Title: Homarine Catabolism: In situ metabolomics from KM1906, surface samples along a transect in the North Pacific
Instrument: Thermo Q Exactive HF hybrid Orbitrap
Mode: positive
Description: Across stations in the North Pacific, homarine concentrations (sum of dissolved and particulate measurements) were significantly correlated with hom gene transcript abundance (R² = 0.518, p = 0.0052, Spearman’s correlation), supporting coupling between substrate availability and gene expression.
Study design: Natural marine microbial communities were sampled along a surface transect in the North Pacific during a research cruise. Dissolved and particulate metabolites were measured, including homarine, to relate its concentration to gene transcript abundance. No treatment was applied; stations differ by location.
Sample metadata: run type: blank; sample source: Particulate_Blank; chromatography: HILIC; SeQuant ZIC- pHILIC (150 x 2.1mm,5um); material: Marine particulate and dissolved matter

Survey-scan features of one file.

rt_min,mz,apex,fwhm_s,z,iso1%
4.53,168.026,3.9e4,19,-,-
4.55,174.113,3.2e4,104,-,-
4.56,191.164,2.8e4,19,-,-
4.58,107.967,5.2e4,27,-,-
4.59,209.052,4.9e4,13,-,-
4.59,229.199,3.3e4,43,-,-
4.59,330.264,2.6e4,54,-,-
4.61,151.092,6.0e4,44,-,-
4.61,268.104,4.1e4,28,-,-
4.67,94.547,4.7e4,16,-,-
4.72,143.049,4.1e4,61,-,-
4.83,165.991,4.4e4,50,-,-
4.83,386.042,2.6e4,17,-,-
4.84,216.095,3.6e4,28,-,-
4.86,164.971,4.4e4,284,-,-
4.86,197.129,4.3e4,87,-,-
4.86,493.328,3.5e4,96,-,-
4.86,316.285,3.2e4,41,-,-
4.86,181.122,2.8e4,6,-,-
4.87,102.059,2.7e4,16,-,-
4.90,359.205,2.5e4,42,-,-
4.93,105.045,5.3e4,254,-,-
4.96,135.097,6.9e4,32,-,-
4.99,94.546,7.1e4,18,-,-
4.99,103.051,3.6e4,37,-,-
5.03,107.061,3.8e4,11,-,-
5.03,123.056,3.3e4,18,-,-
5.03,84.056,2.9e4,28,-,-
5.03,85.051,2.5e4,22,-,-
5.04,134.090,4.7e4,27,-,-
5.06,96.056,4.3e4,17,-,-
5.07,473.958,2.7e4,8,-,-
5.09,181.102,1.3e5,33,-,-
5.09,234.185,4.1e4,75,-,-
5.09,100.040,3.4e4,35,-,-
5.09,438.379,3.2e4,86,-,-
5.09,104.037,3.1e4,51,-,-
5.09,138.091,2.7e4,82,-,-
5.10,95.050,4.6e4,36,-,-
5.10,384.979,3.1e4,19,-,-
5.12,172.170,3.1e4,43,-,-
5.13,160.023,2.7e4,51,-,-
5.15,327.078,3.1e4,39,-,-
5.15,167.107,2.6e4,66,-,-
5.16,114.067,5.8e4,18,-,-
5.19,208.127,7.9e4,331,-,-
5.19,91.095,3.5e4,15,-,-
5.23,141.113,9.8e4,73,-,-
5.23,136.076,2.8e4,29,-,-
5.23,366.373,2.7e4,191,-,-
5.23,337.330,2.6e4,53,-,-
5.24,196.116,6.2e4,28,-,-
5.26,163.075,1.2e5,513,-,-
5.26,197.122,5.8e4,32,-,-
5.26,195.110,3.6e4,26,-,-
5.26,227.201,2.8e4,149,-,-
5.27,94.546,6.2e4,14,-,-
5.27,343.212,2.5e4,31,-,-
5.30,166.086,6.1e4,33,-,-
5.32,117.066,3.3e4,23,-,-
5.33,198.149,3.1e4,26,-,-
5.33,396.037,2.5e4,48,-,-
5.35,127.125,2.8e4,21,-,-
5.35,139.075,2.6e4,17,-,-
5.36,111.081,2.6e4,10,-,-
5.36,170.154,2.5e4,128,-,-
5.38,208.935,2.6e4,25,-,-
5.38,318.300,2.6e4,8,-,-
5.39,313.996,6.0e4,127,-,-
5.39,98.090,3.3e4,6,-,-
5.39,246.243,3.3e4,40,-,-
5.39,227.307,3.0e4,9,-,-
5.39,133.134,2.7e4,5,-,-
5.41,60.058,3.5e4,41,-,-
5.41,105.034,3.5e4,39,-,-
5.41,218.211,2.9e4,73,-,-
5.41,175.140,2.9e4,12,-,-
5.41,205.086,2.8e4,71,-,-
5.42,170.060,4.4e4,22,-,-
5.42,332.186,4.0e4,12,-,-
5.42,178.123,3.7e4,32,-,-
5.42,104.037,3.2e4,16,-,-
5.44,128.131,1.1e5,35,-,-
5.44,294.952,7.7e4,124,-,-
5.44,241.004,3.9e4,92,-,-
5.44,425.267,3.4e4,30,-,-
5.44,203.184,2.7e4,34,-,-
5.44,380.337,2.6e4,5,-,-
5.45,198.128,3.0e4,10,-,-
5.45,211.108,2.7e4,48,-,-
5.47,258.206,5.0e4,33,-,-
5.47,95.050,5.0e4,16,-,-
5.47,245.194,4.2e4,5,-,-
5.48,98.090,1.4e5,6,-,-
5.48,371.327,3.7e4,22,-,-
5.48,73.533,3.4e4,8,-,-
5.48,432.388,3.4e4,15,-,-
5.48,256.166,2.6e4,23,-,-
5.50,398.994,6.7e4,65,-,-
5.50,186.953,4.2e4,18,-,-
